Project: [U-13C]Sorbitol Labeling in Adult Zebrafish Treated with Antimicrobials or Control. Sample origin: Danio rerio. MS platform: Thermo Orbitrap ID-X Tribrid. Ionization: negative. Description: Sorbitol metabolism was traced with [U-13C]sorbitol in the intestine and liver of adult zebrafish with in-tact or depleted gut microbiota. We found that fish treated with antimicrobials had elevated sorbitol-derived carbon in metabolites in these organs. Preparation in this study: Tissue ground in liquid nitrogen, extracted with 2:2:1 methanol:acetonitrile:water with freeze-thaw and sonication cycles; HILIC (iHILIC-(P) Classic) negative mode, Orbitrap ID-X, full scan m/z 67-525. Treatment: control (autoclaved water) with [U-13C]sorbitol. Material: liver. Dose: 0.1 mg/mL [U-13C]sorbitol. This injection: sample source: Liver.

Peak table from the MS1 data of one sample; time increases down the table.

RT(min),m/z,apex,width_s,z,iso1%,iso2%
9.24,127.897,1.5e4,33,-,-,-
9.24,88.041,3.4e3,8,-,-,-
9.25,196.028,3.2e3,8,-,-,-
9.26,134.865,4.6e3,5,-,-,-
9.28,106.041,8.3e3,2,-,-,-
9.28,168.043,3.9e3,10,-,-,-
9.29,341.109,1.6e4,9,-,-,-
9.29,404.105,3.4e3,8,1,17,-
9.30,78.959,9.9e4,3,-,-,-
9.30,146.966,5.2e4,3,-,-,-
9.30,161.045,1.2e4,13,1,9,-
9.30,401.130,1.1e4,10,1,19,-
9.31,83.025,1.8e4,20,-,-,-
9.31,101.024,1.2e4,66,-,-,-
9.31,106.041,1.0e4,12,-,-,-
9.31,134.866,4.9e3,13,-,-,-
9.31,228.995,3.4e3,5,-,-,-
9.32,254.016,1.0e5,10,-,-,-
9.32,78.959,9.8e4,2,-,-,-
9.32,99.009,6.5e3,17,-,-,-
9.32,173.009,3.4e3,12,-,-,-
9.34,226.996,2.1e4,11,-,-,-
9.34,236.004,9.6e3,11,-,-,-
9.34,132.868,8.9e3,26,-,-,-
9.34,201.027,3.7e3,7,-,-,-
9.34,87.003,3.1e3,59,-,-,-
9.34,78.959,8.1e4,4,-,-,-
9.34,228.993,5.4e3,10,-,-,-
9.34,149.945,5.1e3,50,-,-,-
9.36,89.024,1.0e5,2,1,1,-
9.36,68.996,4.0e4,37,-,-,-
9.36,147.946,1.0e4,34,-,-,-
9.36,99.006,6.6e3,27,-,-,-
9.36,112.052,5.9e3,14,-,-,-
9.36,99.009,5.6e3,7,-,-,-
9.36,141.013,4.4e3,5,-,-,-
9.36,255.018,3.3e3,12,-,-,-
9.37,146.966,9.5e4,6,-,-,-
9.37,88.004,5.2e3,22,-,-,-
9.37,76.970,3.2e3,13,-,-,-
